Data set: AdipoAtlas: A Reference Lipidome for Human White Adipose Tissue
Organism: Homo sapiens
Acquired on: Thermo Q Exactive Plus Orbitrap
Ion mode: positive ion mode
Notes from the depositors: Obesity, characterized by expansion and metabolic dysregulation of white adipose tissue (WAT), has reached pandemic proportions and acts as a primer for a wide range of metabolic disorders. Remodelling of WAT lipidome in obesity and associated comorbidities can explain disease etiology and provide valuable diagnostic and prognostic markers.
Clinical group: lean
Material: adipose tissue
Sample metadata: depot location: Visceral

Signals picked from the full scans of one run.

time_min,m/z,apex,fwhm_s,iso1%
18.96,144.982,7.8e6,28,-
19.03,158.027,1.6e7,7,-
19.10,811.668,2.6e7,13,49
19.10,814.631,1.6e7,11,46
19.11,144.982,6.5e6,10,-
19.15,781.619,7.5e6,16,-
19.15,759.637,4.6e7,12,48
19.17,158.027,1.5e7,5,-
19.21,216.085,9.6e6,7,-
19.22,788.616,1.6e8,17,50
19.22,762.600,3.7e7,16,43
19.26,810.597,1.4e7,21,47
19.26,785.652,1.3e7,18,56
19.28,158.027,1.5e7,6,-
19.28,216.085,9.5e6,4,-
19.34,158.027,1.7e7,8,-
19.41,216.085,1.1e7,6,-
19.47,216.085,1.0e7,6,-
19.52,144.982,7.2e6,20,-
19.54,216.085,1.1e7,5,-
19.57,647.540,7.6e6,12,-
19.61,158.027,1.8e7,13,-
19.62,595.529,6.9e6,10,40
19.63,612.556,1.7e8,10,41
19.63,638.571,9.4e7,10,43
19.63,577.519,8.8e7,9,42
19.63,641.581,6.2e7,10,37
19.63,617.511,5.5e7,14,38
19.63,603.534,3.0e7,9,44
19.63,643.526,2.8e7,13,43
19.63,339.289,2.3e7,10,21
19.63,606.544,2.0e7,9,38
19.63,313.273,1.9e7,10,-
19.63,646.536,1.9e7,12,-
19.63,551.503,1.8e7,10,38
19.63,342.299,5.9e6,10,21
19.67,586.540,1.8e7,11,38
19.67,591.495,6.6e6,12,40
19.68,144.982,7.2e6,6,-
19.71,578.587,2.3e7,10,42
19.80,144.982,7.3e6,11,-
19.81,158.027,1.6e7,8,-
19.87,772.621,9.0e6,16,50
19.87,773.652,7.8e6,13,47
19.87,799.668,7.7e6,16,53
19.92,158.027,1.7e7,7,-
20.09,813.683,1.5e8,13,53
20.09,774.637,8.0e6,15,45
20.11,158.027,1.7e7,12,-
20.17,835.665,2.8e7,16,51
20.19,144.982,6.3e6,15,-
20.24,158.027,1.8e7,4,-
20.29,144.982,6.1e6,2,-
20.30,158.027,1.7e7,10,-
20.38,787.668,1.0e8,13,49
20.39,809.650,1.9e7,15,49
20.48,216.085,1.1e7,56,-
20.54,216.085,1.0e7,3,-
20.59,158.027,1.8e7,3,-
20.63,158.027,1.7e7,4,-
20.63,216.085,1.1e7,6,-
20.65,632.634,2.3e7,10,46
20.65,815.700,6.0e6,17,51
20.66,654.615,7.2e6,9,49
20.74,645.542,1.5e7,9,43
20.74,640.587,1.1e7,10,40
20.74,605.550,6.2e6,9,42
20.81,158.027,1.7e7,9,-
20.81,606.618,2.1e7,10,43
20.81,628.600,6.3e6,11,43
20.88,158.027,1.7e7,7,-
20.92,801.684,2.3e7,16,53
20.93,823.665,6.4e6,16,56
21.06,158.027,1.7e7,5,-
21.08,100.076,7.1e6,19,-
21.17,158.027,1.8e7,7,6
21.17,216.085,1.2e7,38,-
21.17,144.982,7.2e6,60,-
21.28,158.027,1.6e7,3,-
21.39,214.089,2.6e8,427,-
21.39,216.085,1.2e7,25,-
21.41,815.699,4.9e7,16,53
21.45,837.681,1.5e7,17,55
21.45,817.706,6.4e6,18,-
21.56,144.982,6.6e6,19,-
21.62,158.027,1.8e7,5,-
21.65,158.027,1.7e7,4,7
21.71,144.982,6.6e6,82,-
21.76,634.649,8.4e6,10,47
21.79,158.027,1.8e7,5,-
21.96,158.027,1.8e7,8,7
22.00,214.089,2.6e8,32,-
22.02,805.706,1.7e7,10,56
22.15,158.027,1.7e7,3,-
22.22,214.090,2.7e8,14,-
22.22,158.027,2.0e7,3,-
22.26,158.027,1.9e7,6,-
22.38,158.027,1.9e7,7,7
22.40,686.642,7.4e6,9,47
22.55,158.027,1.8e7,2,-
22.60,158.027,2.0e7,5,7
22.60,805.706,9.5e6,9,62
22.66,214.090,2.7e8,24,-
22.68,158.027,2.0e7,5,-
22.80,158.027,1.8e7,5,7
22.87,141.000,5.9e6,7,8
22.97,158.027,2.0e7,3,7
22.98,141.000,6.1e6,4,-
23.05,766.691,7.9e6,9,51
23.07,158.027,1.9e7,6,7
23.07,141.000,6.0e6,6,-
23.11,792.707,9.8e6,10,52
23.11,818.722,1.2e7,10,54
23.11,823.678,5.9e6,11,-
23.12,158.027,1.9e7,6,-
23.20,158.027,2.0e7,9,-
23.27,141.000,5.9e6,8,-
23.29,100.076,7.8e6,143,-
23.38,158.027,2.0e7,11,7
23.46,141.000,5.9e6,5,-
23.58,820.738,4.6e7,10,56
23.58,825.693,8.6e6,12,57
23.61,158.027,2.1e7,9,-
23.62,846.753,4.0e7,11,58
23.62,794.722,2.3e7,9,55
23.62,822.744,7.6e6,10,18
23.65,848.759,7.0e6,11,22
23.66,141.000,6.4e6,4,-
23.69,851.709,7.1e6,15,54
23.70,872.769,2.7e7,13,60
23.70,100.076,6.7e6,12,-
23.73,898.785,1.4e7,9,63
23.78,877.724,8.4e6,11,61
23.81,158.027,2.0e7,2,6
23.82,141.000,6.2e6,2,-
23.92,158.027,2.0e7,6,7
24.07,853.724,9.4e6,11,56
24.12,141.000,6.4e6,6,-
24.14,848.769,1.1e8,9,57
24.14,822.754,5.3e7,9,56
24.14,900.800,4.9e7,9,67
24.20,874.785,1.2e8,11,62
24.20,879.740,1.2e7,13,53
24.20,796.738,9.5e6,9,59
24.24,141.000,5.9e6,6,-
24.33,158.027,2.0e7,4,-
24.41,862.785,7.4e6,10,61
24.44,158.027,2.1e7,5,-
24.44,141.000,6.0e6,2,-
24.47,214.089,3.0e8,136,-
24.47,158.027,2.1e7,5,7
24.47,216.085,1.4e7,180,-
24.47,141.000,6.4e6,4,-
24.55,158.027,2.0e7,3,-
24.58,907.771,7.1e6,11,62
24.67,902.816,7.1e7,10,63
24.67,905.826,1.8e7,9,49
24.71,876.801,1.8e8,10,61
24.71,881.756,1.3e7,15,62
24.77,852.792,8.8e6,11,-
24.77,141.000,6.3e6,7,-
24.81,850.785,5.3e7,11,58
24.84,824.769,7.6e6,10,56
24.84,855.740,6.3e6,11,61
24.92,100.076,8.4e6,101,-
24.95,158.027,1.6e7,4,-
24.99,141.000,6.2e6,8,-
25.03,158.027,2.0e7,13,6
25.11,141.000,6.1e6,10,-
25.21,214.090,2.8e8,10,-
25.24,141.000,6.3e6,9,-
25.40,158.027,1.9e7,5,-
25.44,904.832,1.9e7,12,59
25.44,909.787,7.2e6,15,-
25.50,141.000,6.6e6,12,-
25.51,878.816,1.3e7,13,64
25.58,214.090,3.0e8,23,-
25.58,158.027,2.2e7,16,-
25.58,141.000,6.2e6,2,-
25.66,214.090,2.9e8,6,-
25.66,141.000,6.2e6,9,-
25.80,158.027,2.1e7,8,7
25.80,100.076,5.9e6,4,-
25.92,141.000,6.4e6,4,-
25.94,100.076,7.1e6,7,-
25.99,141.000,5.9e6,2,-
26.00,214.090,3.0e8,35,-
26.00,158.027,2.1e7,11,6
26.03,100.076,6.3e6,3,-
26.08,158.027,2.1e7,6,-
26.08,141.000,6.6e6,5,-
26.15,141.000,5.9e6,2,-
26.19,158.027,2.1e7,4,6
26.24,100.076,6.6e6,25,-
26.28,141.000,6.1e6,3,-
26.34,158.027,2.0e7,8,-
26.34,141.000,5.9e6,4,-
26.40,158.027,2.0e7,4,6
26.50,141.000,6.3e6,2,-
26.50,214.090,3.0e8,35,-
26.50,158.027,2.1e7,5,-
26.56,158.027,2.2e7,6,-
26.56,141.000,6.6e6,6,-
26.65,158.027,2.0e7,5,7
26.69,141.000,6.1e6,10,-
26.74,158.027,1.9e7,2,-
26.86,158.027,2.0e7,5,7
26.86,141.000,6.0e6,3,-
26.94,141.000,6.0e6,7,-
26.99,100.076,7.3e6,16,-
27.01,158.027,1.9e7,8,-
27.10,158.027,1.9e7,2,-
27.13,158.027,1.9e7,4,-
27.13,141.000,5.9e6,3,-
27.18,141.000,6.0e6,3,-
27.26,231.116,1.0e7,551,-
27.26,214.090,2.8e8,24,12
27.26,158.027,2.0e7,3,-
27.26,141.000,6.2e6,11,-
27.30,158.027,2.0e7,4,-
27.46,214.090,2.8e8,27,-
27.47,144.982,1.2e7,10,-
27.49,100.076,7.2e6,26,-
27.51,144.982,4.2e7,2,-
27.51,146.980,2.0e7,3,4
27.51,158.027,1.9e7,5,-
27.54,105.954,7.3e6,2,-
27.56,103.956,2.1e7,4,-
27.58,144.982,2.2e8,4,0
27.58,103.956,3.1e7,2,-
27.58,186.044,1.1e7,5,7
27.59,125.986,1.7e7,5,-
27.60,103.956,4.5e7,5,-
27.61,121.966,1.9e7,2,-
27.63,105.954,2.0e7,3,-
27.63,186.044,1.3e7,4,-
27.63,100.076,7.0e6,26,-
27.64,164.013,3.0e7,3,6
27.64,121.966,2.3e7,3,-
27.64,125.986,1.9e7,7,4
27.64,123.965,1.1e7,5,-
27.64,167.013,7.5e6,13,6
27.65,103.956,4.8e7,2,-
27.66,144.982,3.9e8,7,0
27.67,103.956,6.2e7,3,-
27.67,105.954,2.7e7,6,-
27.68,145.985,1.8e7,22,3
27.68,123.965,1.4e7,3,3
27.70,144.982,3.9e8,4,0
27.71,103.956,5.6e7,3,2
27.72,103.956,6.0e7,5,2
27.73,121.966,2.9e7,7,3
27.75,105.954,2.2e7,2,-
27.76,125.986,8.9e6,9,-
27.77,105.954,2.2e7,3,-
27.80,105.954,2.1e7,5,-
27.81,146.980,1.4e8,2,5
27.81,121.966,2.4e7,11,-
27.85,144.982,2.7e8,10,-
27.85,103.956,4.4e7,6,-
27.87,123.965,8.7e6,7,-
27.89,146.980,1.1e8,9,0
27.91,103.956,3.0e7,2,-
27.92,158.027,8.6e6,6,-
27.94,105.954,1.3e7,4,2
27.96,103.956,2.7e7,3,-
27.96,121.966,1.3e7,10,-
27.97,100.076,6.6e6,5,-
27.99,158.027,9.1e6,4,-
28.02,144.982,1.6e8,4,-
28.04,103.956,1.8e7,4,-
28.04,105.954,8.7e6,8,-
28.04,158.027,7.4e6,8,9
28.06,103.956,1.8e7,7,-
28.07,144.982,1.3e8,5,-
28.16,100.076,6.3e6,4,-
28.17,158.027,7.3e6,5,-
28.19,103.956,1.1e7,3,-
28.22,144.982,8.8e7,4,-
28.22,146.980,4.0e7,7,-
28.22,103.956,1.1e7,2,-
28.25,158.027,6.7e6,6,-
28.29,146.980,3.2e7,4,-
28.30,144.982,8.2e7,8,-
28.30,100.076,6.1e6,8,-
28.32,158.027,6.9e6,6,-
28.33,103.956,9.6e6,5,-
28.38,144.982,5.9e7,7,-
28.38,103.956,6.8e6,4,-
28.43,146.980,2.6e7,5,-
28.43,158.027,7.3e6,2,7
28.51,144.982,4.9e7,4,4
28.51,100.076,7.0e6,5,-
28.56,144.982,4.0e7,9,-
28.63,146.980,1.7e7,7,5
28.73,146.980,1.5e7,5,-
28.74,158.027,7.5e6,6,-
28.80,146.980,1.5e7,7,-
28.81,100.076,6.4e6,4,9
28.85,144.982,3.2e7,7,-
28.92,144.982,2.7e7,6,-
28.92,146.980,1.2e7,12,-
28.99,144.982,2.5e7,3,4
29.10,144.982,2.3e7,5,-
29.12,158.027,7.5e6,9,6
29.14,146.980,1.0e7,15,5
29.18,100.076,6.0e6,4,-
29.21,144.982,2.2e7,10,4
29.24,158.027,7.5e6,13,-
29.31,144.982,2.0e7,8,-
29.35,100.076,6.1e6,7,-
29.39,146.980,8.6e6,5,-
29.40,158.027,7.0e6,11,-
29.45,146.980,8.4e6,3,-
29.52,144.982,1.8e7,4,5
29.53,100.076,6.0e6,5,9
29.55,144.982,1.8e7,3,-
29.56,146.980,7.3e6,3,-
29.66,158.027,6.8e6,6,7
29.68,144.982,1.7e7,5,-
29.68,146.980,7.7e6,5,5
29.74,100.076,6.2e6,4,-
29.75,144.982,1.6e7,4,-
29.76,146.980,7.9e6,9,-
29.77,158.027,7.1e6,5,-
29.86,144.982,1.6e7,6,-
29.90,144.982,1.5e7,3,-
29.91,146.980,7.0e6,4,-
29.92,158.027,7.2e6,6,6
30.01,144.982,1.5e7,7,-
30.01,158.027,7.6e6,4,-
30.03,100.076,6.0e6,8,-
30.06,144.982,1.5e7,9,-
30.06,146.980,7.2e6,6,-
30.08,100.076,6.0e6,5,-
30.16,146.980,6.5e6,15,-
30.23,158.027,6.9e6,5,7
30.31,144.982,1.4e7,9,-
30.35,144.982,1.3e7,2,-
30.49,146.980,6.1e6,12,-
30.62,144.982,1.3e7,3,-
30.62,158.027,6.9e6,22,7
30.65,144.982,1.3e7,3,-
30.65,100.076,5.9e6,6,-
30.73,158.027,6.5e6,3,7
30.83,144.982,1.3e7,7,-
30.94,144.982,1.2e7,2,-
30.95,158.027,7.3e6,13,-
31.06,144.982,1.2e7,2,-
31.06,100.076,5.9e6,12,-
31.09,158.027,6.8e6,7,-
31.11,144.982,1.3e7,4,-
31.14,144.982,1.2e7,4,-
31.19,144.982,1.2e7,2,-
31.28,144.982,1.1e7,3,-
31.29,158.027,7.2e6,8,7
31.37,158.027,6.5e6,2,-
31.45,144.982,1.2e7,8,5
31.46,100.076,6.3e6,9,-
31.51,144.982,1.2e7,3,-
31.54,158.027,6.3e6,6,8
31.55,144.982,1.2e7,6,-
31.65,144.982,1.2e7,8,-
31.75,144.982,1.0e7,2,-
31.94,144.982,1.1e7,3,-
31.97,144.982,1.1e7,10,-
32.12,144.982,1.1e7,2,-
32.16,158.027,7.4e6,5,6
32.25,158.027,6.6e6,3,-
32.29,158.027,6.2e6,4,6
32.31,144.982,1.1e7,8,-
32.31,100.076,6.0e6,10,-
32.42,144.982,1.1e7,7,-
32.45,158.027,6.9e6,5,-
32.50,158.027,7.1e6,7,7
32.57,144.982,1.0e7,5,-
32.63,144.982,1.0e7,2,-
32.69,158.027,7.3e6,13,7
32.70,144.982,1.1e7,4,-
32.81,144.982,1.0e7,6,-
32.84,100.076,6.3e6,8,-
32.86,158.027,6.8e6,2,6
32.93,144.982,1.0e7,10,-
33.06,158.027,6.9e6,9,-
33.10,144.982,1.1e7,9,-
33.20,144.982,1.0e7,5,-
33.29,158.027,7.3e6,15,-
33.37,158.027,6.5e6,4,-
33.40,158.027,6.4e6,5,-
33.44,100.076,5.9e6,5,9
33.46,144.982,1.1e7,5,-
33.58,144.982,9.9e6,3,-
33.66,144.982,1.0e7,6,-
33.71,158.027,7.3e6,7,-
33.78,158.027,6.9e6,4,-
33.84,144.982,9.9e6,8,-
33.88,144.982,9.9e6,2,-
